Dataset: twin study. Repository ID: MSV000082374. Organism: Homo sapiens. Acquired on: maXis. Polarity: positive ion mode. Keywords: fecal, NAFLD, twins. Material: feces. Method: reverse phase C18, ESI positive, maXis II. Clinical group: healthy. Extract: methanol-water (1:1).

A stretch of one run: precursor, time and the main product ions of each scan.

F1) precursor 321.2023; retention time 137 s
pk 84.079 47
pk 86.094 45
pk 101.103 27
pk 116.071 29
pk 120.079 33
pk 125.070 25
pk 127.085 35
pk 129.100 53
pk 136.069 24
pk 138.092 26
pk 143.116 33
pk 150.058 37
pk 163.086 27
pk 168.063 37
pk 169.134 24
pk 171.109 31
pk 181.096 91
pk 182.099 52
pk 185.091 71
pk 215.137 100
pk 240.149 64
pk 263.136 34
pk 269.159 32
pk 289.688 34
pk 298.202 23
pk 312.686 25
pk 313.217 24
pk 319.171 52

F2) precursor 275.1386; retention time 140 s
pk 86.095 20
pk 112.080 10
pk 120.076 10
pk 121.087 11
pk 128.060 10
pk 135.086 9
pk 157.132 11
pk 158.060 8
pk 158.093 10
pk 161.010 8
pk 169.136 8
pk 178.087 9
pk 185.133 8
pk 195.089 8
pk 200.800 10
pk 204.149 8
pk 205.125 8
pk 206.756 13
pk 229.148 8
pk 230.100 11
pk 231.086 10
pk 234.122 11
pk 242.174 10
pk 243.150 8
pk 246.098 10
pk 251.106 12
pk 269.102 9
pk 275.140 100

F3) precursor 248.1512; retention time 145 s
pk 84.078 15
pk 92.054 7
pk 100.073 5
pk 107.048 8
pk 112.111 16
pk 113.072 12
pk 119.049 13
pk 129.136 8
pk 131.046 5
pk 149.069 6
pk 155.076 5
pk 155.117 39
pk 170.056 5
pk 172.142 4
pk 182.068 6
pk 188.125 6
pk 197.061 5
pk 197.093 6
pk 203.219 4
pk 210.066 5
pk 218.139 5
pk 225.090 100
pk 226.095 19
pk 229.202 39
pk 230.118 4
pk 230.210 11
pk 240.136 15
pk 248.150 33

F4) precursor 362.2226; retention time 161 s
pk 80.053 11
pk 89.058 100
pk 102.066 34
pk 105.044 13
pk 107.071 11
pk 111.073 25
pk 124.082 41
pk 130.076 11
pk 131.079 11
pk 133.085 90
pk 134.091 19
pk 146.092 12
pk 151.042 13
pk 155.100 23
pk 177.053 27
pk 178.052 12
pk 180.095 13
pk 184.099 13
pk 208.110 14
pk 224.036 12
pk 239.123 11
pk 250.156 11
pk 298.674 13
pk 301.165 12
pk 304.808 13
pk 336.192 13
pk 345.141 17
pk 360.179 21

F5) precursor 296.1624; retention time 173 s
pk 80.051 7
pk 81.069 13
pk 96.078 17
pk 110.059 27
pk 120.079 6
pk 124.074 100
pk 125.081 76
pk 126.085 9
pk 136.070 8
pk 137.078 7
pk 164.070 11
pk 165.072 7
pk 196.098 15
pk 210.114 13
pk 211.120 32
pk 212.125 17
pk 213.138 7
pk 222.128 9
pk 223.124 13
pk 224.133 14
pk 225.134 16
pk 227.154 6
pk 266.147 6
pk 270.138 7
pk 283.144 12
pk 285.159 37
pk 286.161 9
pk 296.165 11

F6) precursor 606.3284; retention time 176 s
pk 108.075 5
pk 131.057 6
pk 138.091 7
pk 166.085 23
pk 168.104 7
pk 181.097 13
pk 191.080 7
pk 197.107 7
pk 225.122 7
pk 226.131 9
pk 238.137 10
pk 257.131 6
pk 281.137 6
pk 284.137 8
pk 298.155 8
pk 301.154 24
pk 302.158 6
pk 303.135 6
pk 303.172 5
pk 331.161 6
pk 341.144 8
pk 357.162 10
pk 358.174 88
pk 359.181 25
pk 464.212 8
pk 481.241 7
pk 482.243 12
pk 606.328 100

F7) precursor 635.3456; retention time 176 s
pk 197.108 8
pk 210.114 8
pk 211.121 11
pk 225.102 16
pk 226.107 7
pk 269.127 17
pk 271.145 9
pk 283.141 6
pk 285.123 7
pk 297.127 9
pk 299.139 25
pk 313.155 9
pk 346.187 17
pk 357.146 18
pk 358.153 36
pk 359.155 7
pk 386.183 6
pk 387.191 100
pk 388.196 23
pk 389.199 7
pk 464.216 17
pk 465.221 13
pk 510.263 16
pk 511.270 39
pk 512.274 13
pk 589.303 30
pk 590.301 13
pk 635.342 7

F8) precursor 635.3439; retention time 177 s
pk 197.105 4
pk 211.122 5
pk 225.098 4
pk 226.108 4
pk 269.129 8
pk 270.136 4
pk 271.147 4
pk 299.138 9
pk 313.154 3
pk 332.175 3
pk 333.180 5
pk 346.192 9
pk 348.203 3
pk 357.144 7
pk 358.152 13
pk 359.158 5
pk 387.191 100
pk 388.191 16
pk 464.219 15
pk 465.227 13
pk 466.233 6
pk 510.262 26
pk 511.267 53
pk 512.270 15
pk 589.301 40
pk 590.305 15
pk 591.306 3
pk 635.341 15

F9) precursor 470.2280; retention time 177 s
pk 124.051 2
pk 138.051 2
pk 162.089 5
pk 164.070 3
pk 173.133 2
pk 180.100 5
pk 185.106 2
pk 197.070 2
pk 198.078 2
pk 198.110 3
pk 210.074 2
pk 210.111 2
pk 213.100 11
pk 214.108 3
pk 225.101 5
pk 255.113 2
pk 266.114 3
pk 267.116 5
pk 273.128 3
pk 281.130 2
pk 285.125 4
pk 299.139 3
pk 317.150 6
pk 327.130 3
pk 328.132 3
pk 345.144 100
pk 346.148 16
pk 470.230 7

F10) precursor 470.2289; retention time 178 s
pk 95.082 5
pk 109.099 5
pk 137.064 7
pk 157.099 5
pk 164.044 5
pk 167.102 5
pk 179.082 6
pk 179.115 23
pk 196.097 5
pk 197.105 5
pk 199.128 7
pk 202.108 5
pk 213.104 15
pk 213.139 9
pk 242.094 6
pk 243.108 6
pk 245.103 5
pk 254.159 5
pk 266.110 9
pk 284.131 6
pk 285.122 5
pk 299.151 6
pk 317.149 9
pk 345.144 100
pk 346.140 14
pk 393.188 6
pk 395.298 6
pk 465.233 5

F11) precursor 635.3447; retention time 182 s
pk 210.115 10
pk 226.109 9
pk 255.115 10
pk 269.128 15
pk 270.138 7
pk 271.144 9
pk 297.124 7
pk 299.140 29
pk 301.158 8
pk 313.154 8
pk 333.183 24
pk 346.190 36
pk 347.195 8
pk 348.205 12
pk 357.144 11
pk 358.155 34
pk 359.164 11
pk 387.191 100
pk 388.192 25
pk 392.195 11
pk 405.210 8
pk 406.213 12
pk 464.216 38
pk 465.227 30
pk 466.236 14
pk 511.265 21
pk 589.303 70
pk 590.312 24

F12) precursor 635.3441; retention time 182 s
pk 197.107 10
pk 226.105 13
pk 238.111 8
pk 239.115 17
pk 269.123 12
pk 270.137 11
pk 271.144 12
pk 299.138 29
pk 330.159 8
pk 332.171 8
pk 333.182 20
pk 346.191 30
pk 347.200 10
pk 348.206 23
pk 358.154 31
pk 359.155 10
pk 387.192 100
pk 388.195 13
pk 392.197 8
pk 406.213 13
pk 464.218 38
pk 465.223 20
pk 466.228 10
pk 510.263 13
pk 511.262 8
pk 589.302 84
pk 590.307 27
pk 635.352 9

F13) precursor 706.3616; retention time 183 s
pk 136.078 2
pk 164.070 4
pk 233.100 3
pk 234.114 5
pk 247.124 4
pk 293.132 6
pk 295.145 6
pk 296.125 3
pk 311.142 4
pk 324.147 4
pk 325.158 7
pk 326.163 11
pk 338.162 8
pk 339.169 3
pk 340.181 7
pk 384.172 8
pk 385.181 4
pk 398.185 11
pk 399.191 4
pk 400.203 3
pk 440.192 4
pk 450.235 3
pk 456.253 3
pk 458.209 100
pk 459.214 23
pk 460.204 3
pk 583.285 3
pk 706.362 54

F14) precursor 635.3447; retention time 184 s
pk 197.105 10
pk 269.125 19
pk 271.140 8
pk 299.138 17
pk 300.140 8
pk 301.145 9
pk 302.161 8
pk 316.144 8
pk 330.164 8
pk 333.184 15
pk 346.192 29
pk 348.206 9
pk 357.143 9
pk 358.154 46
pk 387.191 100
pk 388.192 19
pk 392.194 17
pk 405.201 12
pk 406.213 16
pk 464.213 21
pk 465.229 23
pk 466.230 13
pk 510.253 8
pk 511.270 14
pk 512.258 10
pk 589.305 60
pk 590.306 48
pk 635.340 8

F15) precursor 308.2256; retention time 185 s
pk 81.071 4
pk 86.098 3
pk 97.099 2
pk 105.065 3
pk 119.090 3
pk 123.005 6
pk 144.083 10
pk 166.052 3
pk 168.070 17
pk 184.201 4
pk 185.208 2
pk 186.213 4
pk 187.083 3
pk 193.141 2
pk 201.029 3
pk 204.083 3
pk 217.081 4
pk 219.083 3
pk 234.157 3
pk 236.131 3
pk 238.149 2
pk 253.230 3
pk 268.160 2
pk 280.129 3
pk 284.161 3
pk 289.114 2
pk 293.212 8
pk 308.226 100

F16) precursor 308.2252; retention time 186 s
pk 79.052 7
pk 87.006 5
pk 124.075 10
pk 137.077 4
pk 147.114 7
pk 168.069 22
pk 191.106 7
pk 215.105 10
pk 219.095 6
pk 222.051 8
pk 291.161 6
pk 308.224 100

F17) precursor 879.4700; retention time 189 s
pk 145.024 8
pk 177.055 33
pk 283.143 9
pk 301.154 8
pk 308.066 7
pk 315.172 9
pk 316.184 10
pk 343.167 15
pk 351.085 9
pk 374.187 12
pk 375.192 30
pk 376.199 12
pk 388.204 8
pk 389.208 8
pk 390.211 12
pk 434.208 24
pk 435.209 8
pk 448.222 23
pk 449.222 7
pk 462.244 6
pk 468.211 12
pk 506.232 18
pk 507.235 42
pk 508.245 38
pk 631.312 100
pk 632.314 42
pk 633.313 8
pk 879.466 65

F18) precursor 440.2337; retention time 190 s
pk 110.060 34
pk 117.032 14
pk 124.075 100
pk 125.083 27
pk 145.029 26
pk 155.083 12
pk 177.055 42
pk 195.087 14
pk 222.115 18
pk 271.139 15
pk 272.111 15
pk 274.123 17
pk 284.152 12
pk 288.144 15
pk 299.155 13
pk 301.156 13
pk 307.151 14
pk 315.171 25
pk 316.159 22
pk 343.172 18
pk 344.163 17
pk 347.152 16
pk 369.184 25
pk 377.690 21
pk 390.236 17
pk 402.221 14
pk 431.225 20
pk 440.230 82

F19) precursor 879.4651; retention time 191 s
pk 225.137 7
pk 271.138 5
pk 283.141 8
pk 301.157 8
pk 302.169 6
pk 314.168 9
pk 315.173 9
pk 316.180 10
pk 330.194 5
pk 343.164 13
pk 374.193 9
pk 375.193 22
pk 376.198 8
pk 389.203 6
pk 390.216 7
pk 434.206 22
pk 435.211 6
pk 448.221 12
pk 449.228 6
pk 506.228 16
pk 507.231 28
pk 508.241 29
pk 509.246 11
pk 631.243 4
pk 631.312 100
pk 632.313 30
pk 633.323 6
pk 879.465 84

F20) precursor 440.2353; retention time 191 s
pk 81.067 22
pk 124.072 100
pk 125.081 39
pk 146.101 18
pk 157.102 17
pk 166.085 23
pk 177.055 19
pk 223.123 17
pk 235.118 17
pk 240.139 16
pk 249.143 16
pk 285.117 22
pk 286.133 18
pk 289.152 18
pk 292.120 16
pk 300.150 16
pk 303.170 18
pk 310.134 19
pk 312.144 16
pk 315.164 35
pk 343.158 24
pk 369.695 22
pk 377.701 26
pk 390.223 16
pk 431.223 27
pk 431.732 32
pk 434.202 18
pk 440.229 62

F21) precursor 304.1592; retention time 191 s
pk 79.061 16
pk 96.079 14
pk 107.072 18
pk 127.092 12
pk 137.089 11
pk 139.125 12
pk 148.077 100
pk 149.076 17
pk 154.086 15
pk 157.045 12
pk 174.070 16
pk 197.070 13
pk 213.162 11
pk 224.134 13
pk 233.115 13
pk 235.110 15
pk 238.142 11
pk 248.116 26
pk 249.182 40
pk 253.117 11
pk 255.134 15
pk 273.156 47
pk 274.167 18
pk 275.136 14
pk 281.138 15
pk 291.172 18
pk 299.149 13
pk 302.157 15

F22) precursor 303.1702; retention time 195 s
pk 107.046 6
pk 112.071 9
pk 123.045 7
pk 124.073 9
pk 145.100 6
pk 157.078 6
pk 164.104 7
pk 166.086 14
pk 175.085 8
pk 180.100 12
pk 196.064 6
pk 197.068 7
pk 200.126 6
pk 212.116 6
pk 213.102 9
pk 215.116 8
pk 215.137 9
pk 226.124 9
pk 227.121 7
pk 228.124 11
pk 229.132 9
pk 230.137 19
pk 243.145 60
pk 244.150 19
pk 246.132 9
pk 254.155 6
pk 274.131 11
pk 303.172 100

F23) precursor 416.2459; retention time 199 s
pk 86.092 5
pk 88.021 7
pk 95.084 5
pk 107.078 5
pk 110.072 4
pk 119.087 4
pk 121.087 5
pk 156.085 5
pk 159.105 4
pk 163.081 5
pk 166.092 4
pk 170.094 7
pk 171.119 6
pk 173.116 5
pk 182.108 4
pk 184.119 7
pk 197.117 4
pk 224.109 23
pk 230.120 100
pk 231.120 8
pk 242.121 22
pk 288.124 44
pk 289.125 4
pk 310.134 5
pk 319.126 4
pk 320.074 4
pk 414.181 4
pk 416.244 12

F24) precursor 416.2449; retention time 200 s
pk 122.101 10
pk 127.107 10
pk 128.060 11
pk 131.064 8
pk 131.081 10
pk 140.048 8
pk 142.072 9
pk 150.023 8
pk 158.099 20
pk 166.081 9
pk 173.133 10
pk 177.121 10
pk 178.052 11
pk 184.117 26
pk 196.074 12
pk 216.099 14
pk 224.109 11
pk 230.120 100
pk 231.095 8
pk 233.122 9
pk 242.119 16
pk 260.091 17
pk 262.092 11
pk 267.062 8
pk 288.125 37
pk 301.156 8
pk 380.251 11
pk 416.241 9

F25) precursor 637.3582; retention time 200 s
pk 162.091 12
pk 164.107 10
pk 166.088 9
pk 180.100 26
pk 181.105 7
pk 206.113 11
pk 210.113 7
pk 211.079 8
pk 211.117 7
pk 222.110 100
pk 223.116 20
pk 285.160 7
pk 289.164 8
pk 290.153 5
pk 291.129 5
pk 301.190 6
pk 303.159 6
pk 315.135 7
pk 329.188 8
pk 332.168 5
pk 344.175 14
pk 347.198 44
pk 348.137 6
pk 348.206 14
pk 468.247 6
pk 480.223 5
pk 588.290 8
pk 619.295 7

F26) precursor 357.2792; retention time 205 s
pk 81.068 13
pk 93.069 9
pk 105.068 9
pk 107.082 16
pk 109.100 24
pk 121.099 13
pk 129.052 10
pk 137.094 15
pk 142.083 9
pk 149.128 9
pk 151.107 10
pk 159.117 13
pk 161.132 17
pk 163.148 17
pk 169.100 17
pk 175.149 14
pk 187.147 9
pk 188.057 9
pk 199.056 11
pk 201.162 12
pk 207.138 17
pk 221.153 18
pk 233.160 9
pk 247.164 10
pk 275.200 19
pk 355.234 10
pk 355.283 9
pk 357.280 100

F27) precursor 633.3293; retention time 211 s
pk 164.072 5
pk 183.090 7
pk 197.105 8
pk 222.114 5
pk 240.232 6
pk 256.117 7
pk 271.144 9
pk 273.126 11
pk 273.160 7
pk 299.139 100
pk 300.146 17
pk 301.153 14
pk 302.158 7
pk 318.161 7
pk 319.166 12
pk 320.170 7
pk 332.177 10
pk 345.153 5
pk 345.186 7
pk 392.200 5
pk 452.231 14
pk 453.230 6
pk 480.231 7
pk 508.244 42
pk 509.252 17
pk 510.257 9
pk 587.286 70
pk 588.288 36

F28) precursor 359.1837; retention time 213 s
pk 86.096 11
pk 91.053 9
pk 95.085 15
pk 105.069 11
pk 117.070 13
pk 132.080 9
pk 135.114 11
pk 149.132 11
pk 151.113 11
pk 157.101 9
pk 165.069 16
pk 171.115 9
pk 175.111 10
pk 176.028 10
pk 177.102 11
pk 177.163 9
pk 212.016 9
pk 222.154 12
pk 243.209 12
pk 250.190 9
pk 262.043 9
pk 275.113 9
pk 312.272 10
pk 314.218 16
pk 341.169 15
pk 345.201 10
pk 353.235 9
pk 359.185 100

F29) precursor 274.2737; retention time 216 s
pk 79.053 10
pk 82.025 8
pk 133.069 9
pk 135.111 10
pk 145.083 9
pk 167.032 7
pk 174.004 8
pk 175.083 6
pk 255.136 13
pk 263.094 8
pk 267.205 4
pk 274.276 100

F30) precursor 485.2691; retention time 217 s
pk 83.080 3
pk 85.025 4
pk 93.070 3
pk 117.070 3
pk 119.086 3
pk 131.085 3
pk 138.048 3
pk 143.097 3
pk 144.008 3
pk 162.112 100
pk 163.120 10
pk 186.085 3
pk 197.065 3
pk 213.056 3
pk 223.109 3
pk 223.132 3
pk 236.003 3
pk 238.216 3
pk 259.172 3
pk 274.093 3
pk 300.677 3
pk 307.186 3
pk 314.187 3
pk 342.163 4
pk 426.192 17
pk 464.220 3
pk 468.308 3
pk 485.270 14
